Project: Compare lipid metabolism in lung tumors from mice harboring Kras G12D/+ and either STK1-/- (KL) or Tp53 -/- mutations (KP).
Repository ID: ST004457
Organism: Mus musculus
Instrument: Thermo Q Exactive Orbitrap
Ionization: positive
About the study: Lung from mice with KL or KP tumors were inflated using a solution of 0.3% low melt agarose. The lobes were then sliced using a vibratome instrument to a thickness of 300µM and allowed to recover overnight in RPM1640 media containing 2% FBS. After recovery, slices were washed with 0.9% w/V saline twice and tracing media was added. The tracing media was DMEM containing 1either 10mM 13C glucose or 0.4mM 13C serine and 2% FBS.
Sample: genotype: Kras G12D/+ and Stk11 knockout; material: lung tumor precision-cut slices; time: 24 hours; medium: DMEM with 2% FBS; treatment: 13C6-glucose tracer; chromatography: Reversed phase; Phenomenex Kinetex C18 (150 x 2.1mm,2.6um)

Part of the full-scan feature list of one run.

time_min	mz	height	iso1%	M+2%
12.23	746.509	2.9e6	42	-
12.23	1560.171	2.8e6	103	62
12.23	1434.090	2.7e6	111	30
12.23	807.639	1.2e6	-	-
12.23	1525.251	1.1e6	-	-
12.24	706.574	7.9e6	49	12
12.24	757.622	7.7e6	38	11
12.24	1424.048	4.9e6	68	36
12.24	571.579	1.9e6	-	-
12.24	1515.219	1.2e6	-	-
12.24	554.571	1.1e6	-	-
12.24	1508.106	8.7e6	95	-
12.24	1512.172	3.4e6	110	52
12.24	1518.221	8.9e5	146	-
12.25	792.691	1.3e6	-	-
12.26	785.668	6.3e6	-	-
12.26	780.651	5.3e6	-	-
12.26	553.568	2.2e6	-	-
12.26	795.702	9.2e5	-	-
12.27	1507.183	8.0e6	75	-
12.27	781.654	6.5e6	-	-
12.27	1533.204	5.9e6	119	-
12.27	1534.121	4.3e6	113	-
12.27	1427.064	1.4e6	-	-
12.28	747.599	5.7e6	33	-
12.28	822.600	2.5e6	-	-
12.28	1545.245	2.2e6	60	93
12.28	793.695	2.1e6	-	-
12.28	722.511	1.1e6	-	-
12.29	1489.128	8.6e6	55	24
12.29	787.675	6.5e6	61	90
12.29	783.662	5.3e6	73	-
12.29	1463.114	4.4e6	46	-
12.29	786.671	4.0e6	-	-
12.29	791.688	3.1e6	-	-
12.29	1452.071	3.0e6	-	-
12.30	722.551	5.2e6	-	-
12.30	1578.182	3.7e6	104	-
12.30	782.658	3.5e6	-	-
12.30	585.524	2.3e6	-	-
12.31	1536.134	3.1e6	-	-
12.31	730.576	2.1e6	-	-
12.31	1566.149	1.4e6	132	-
12.31	1466.059	1.3e6	-	-
12.31	1478.116	7.4e6	93	60
12.31	577.519	3.2e6	38	-
12.31	785.578	3.2e6	55	-
12.31	790.685	2.3e6	-	-
12.31	1442.059	1.9e6	117	-
12.31	1453.106	1.3e6	-	-
12.31	610.527	9.3e5	-	-
12.32	1476.076	4.4e6	72	-
12.32	1500.079	3.3e6	71	-
12.32	1468.076	3.2e6	75	42
12.32	705.553	2.1e6	-	-
12.32	731.581	1.9e6	-	-
12.32	609.524	1.3e6	-	-
12.32	1465.122	1.2e6	-	-
12.33	1508.165	6.2e6	84	37
12.33	723.555	1.9e6	-	-
12.33	524.466	1.6e6	-	-
12.33	717.526	1.2e6	-	-
12.34	521.456	3.4e6	43	-
12.34	790.558	2.2e6	-	-
12.34	925.805	1.2e6	-	-
12.34	823.604	1.2e6	-	-
12.34	552.575	9.9e5	-	-
12.35	874.767	2.2e6	-	-
12.35	580.493	1.7e6	-	-
12.35	773.528	1.4e6	-	-
12.35	554.582	1.1e6	-	-
12.35	586.527	8.9e5	-	-
12.35	538.519	8.9e5	-	-
12.36	1558.121	2.3e6	82	-
12.36	1589.207	1.9e6	-	-
12.36	764.521	1.7e6	-	-
12.36	877.724	1.6e6	-	-
12.36	1516.138	1.4e6	-	-
12.36	871.703	1.1e6	-	-
12.37	688.527	1.8e6	52	-
12.37	780.553	1.8e6	-	-
12.37	1563.201	1.7e6	111	82
12.37	879.729	1.2e6	-	-
12.37	975.820	1.1e6	-	-
12.38	1568.163	9.3e6	91	-
12.38	755.569	8.9e6	42	14
12.38	732.590	8.3e6	55	-
12.38	948.783	6.9e6	44	-
12.38	944.770	6.9e6	74	25
12.38	1668.195	6.7e6	99	71
12.38	861.669	5.6e6	41	28
12.38	1628.201	5.1e6	90	58
12.38	1550.192	4.5e6	-	-
12.38	714.618	4.3e6	54	-
12.38	856.582	3.9e6	45	-
12.38	1584.137	3.2e6	82	100
12.38	1560.136	3.0e6	90	-
12.38	798.600	2.9e6	-	-
12.38	1583.213	2.1e6	-	-
12.38	1592.163	1.8e6	-	-
